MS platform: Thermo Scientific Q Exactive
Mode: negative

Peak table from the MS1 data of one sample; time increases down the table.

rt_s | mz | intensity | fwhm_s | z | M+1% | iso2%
921 | 352.945 | 2.1e5 | 15 | - | - | -
921 | 148.969 | 1.3e5 | 6 | - | - | -
921 | 99.037 | 1.1e5 | 9 | - | - | -
921 | 313.930 | 1.1e5 | 3 | - | - | -
921 | 293.999 | 7.8e4 | 8 | - | - | -
921 | 355.977 | 6.5e4 | 3 | - | - | -
921 | 224.015 | 6.0e4 | 6 | - | - | -
921 | 248.071 | 4.8e4 | 5 | - | - | -
922 | 299.006 | 3.8e5 | 35 | - | - | -
922 | 101.981 | 3.0e5 | 7 | - | - | -
922 | 270.942 | 2.0e5 | 32 | - | - | -
922 | 283.264 | 1.0e5 | 50 | - | - | -
922 | 421.001 | 5.1e4 | 3 | - | - | -
922 | 80.011 | 3.9e4 | 9 | - | - | -
922 | 196.025 | 3.8e4 | 7 | - | - | -
922 | 147.962 | 5.1e4 | 9 | - | - | -
922 | 162.939 | 3.8e4 | 5 | - | - | -
923 | 132.923 | 7.5e4 | 11 | - | - | -
923 | 313.171 | 6.9e4 | 20 | - | - | -
923 | 126.950 | 6.4e4 | 7 | - | - | -
923 | 137.024 | 6.3e4 | 11 | - | - | -
923 | 134.973 | 5.7e4 | 34 | - | - | -
923 | 173.957 | 5.6e4 | 6 | - | - | -
923 | 131.090 | 5.0e4 | 5 | - | - | -
923 | 111.020 | 2.4e5 | 16 | - | - | -
923 | 135.971 | 1.3e5 | 7 | - | - | -
923 | 254.961 | 5.7e4 | 24 | - | - | -
924 | 76.970 | 1.9e5 | 10 | - | - | -
924 | 140.998 | 1.3e5 | 14 | - | - | -
924 | 239.039 | 8.4e4 | 6 | - | - | -
924 | 180.932 | 7.1e4 | 5 | - | - | -
924 | 140.837 | 5.3e4 | 6 | - | - | -
924 | 122.024 | 3.9e4 | 64 | - | - | -
924 | 236.952 | 3.4e5 | 5 | - | - | -
924 | 99.926 | 1.4e5 | 10 | - | - | -
924 | 256.995 | 1.1e5 | 76 | - | - | -
924 | 115.920 | 9.9e4 | 11 | - | - | -
924 | 98.975 | 9.7e4 | 5 | - | - | -
924 | 160.935 | 9.4e4 | 6 | - | - | -
924 | 195.905 | 9.4e4 | 4 | - | - | -
924 | 159.939 | 9.0e4 | 6 | - | - | -
924 | 148.906 | 6.3e4 | 6 | - | - | -
924 | 227.201 | 4.5e4 | 15 | - | - | -
924 | 114.897 | 4.3e4 | 30 | - | - | -
925 | 117.928 | 2.8e5 | 6 | - | - | -
925 | 141.036 | 2.0e5 | 5 | 1 | 6 | -
925 | 255.233 | 1.9e5 | 73 | - | - | -
925 | 118.927 | 7.2e4 | 6 | - | - | -
925 | 205.867 | 5.9e4 | 61 | - | - | -
926 | 141.004 | 2.5e5 | 5 | - | - | -
926 | 140.999 | 1.5e5 | 3 | - | - | -
926 | 96.976 | 1.4e5 | 24 | - | - | -
926 | 171.957 | 8.1e4 | 13 | - | - | -
926 | 392.937 | 5.1e4 | 18 | - | - | -
926 | 164.978 | 4.6e4 | 14 | - | - | -
926 | 198.965 | 4.1e4 | 13 | - | - | -
926 | 156.944 | 3.8e4 | 7 | - | - | -
926 | 141.029 | 2.6e5 | 5 | 1 | 7 | -
926 | 85.999 | 2.1e5 | 6 | - | - | -
927 | 141.966 | 1.1e5 | 6 | - | - | -
927 | 188.939 | 7.5e4 | 30 | - | - | -
927 | 104.035 | 1.1e5 | 2 | - | - | -
927 | 144.975 | 8.6e4 | 38 | - | - | -
927 | 262.955 | 5.0e4 | 13 | - | - | -
927 | 126.860 | 4.8e4 | 9 | - | - | -
928 | 74.023 | 4.1e4 | 9 | - | - | -
928 | 126.950 | 4.8e4 | 9 | - | - | -
929 | 87.045 | 1.1e5 | 54 | - | - | -
929 | 162.960 | 9.3e4 | 44 | - | - | -
929 | 99.038 | 7.4e4 | 7 | - | - | -
929 | 147.022 | 4.1e4 | 7 | - | - | -
930 | 100.985 | 1.3e5 | 34 | - | - | -
930 | 203.868 | 6.4e4 | 62 | - | - | -
930 | 141.966 | 8.0e4 | 4 | - | - | -
930 | 98.975 | 7.1e4 | 4 | - | - | -
930 | 188.905 | 6.9e4 | 48 | - | - | -
931 | 111.020 | 1.7e5 | 4 | - | - | -
931 | 310.935 | 7.9e4 | 41 | - | - | -
932 | 186.103 | 1.3e5 | 47 | - | - | -
933 | 96.969 | 1.2e5 | 18 | - | - | -
933 | 140.998 | 1.0e5 | 6 | - | - | -
933 | 222.912 | 8.1e4 | 8 | - | - | -
934 | 76.970 | 1.9e5 | 29 | - | - | -
934 | 141.042 | 6.4e4 | 9 | - | - | -
936 | 85.999 | 1.8e5 | 13 | - | - | -
937 | 400.867 | 4.1e4 | 30 | - | - | -
937 | 115.939 | 7.4e4 | 95 | - | - | -
937 | 376.906 | 4.7e4 | 32 | - | - | -
937 | 141.966 | 4.5e4 | 4 | - | - | -
937 | 256.236 | 4.0e4 | 44 | - | - | -
939 | 105.955 | 4.5e4 | 3 | - | - | -
939 | 228.931 | 6.8e4 | 52 | - | - | -
940 | 104.035 | 8.3e4 | 2 | - | - | -
940 | 127.897 | 2.7e5 | 74 | - | - | -
942 | 140.999 | 4.5e4 | 9 | - | - | -
942 | 156.998 | 1.1e5 | 69 | - | - | -
942 | 104.035 | 7.4e4 | 4 | - | - | -
942 | 294.903 | 5.1e4 | 41 | - | - | -
943 | 155.065 | 5.7e4 | 4 | - | - | -
944 | 334.896 | 3.8e4 | 28 | - | - | -
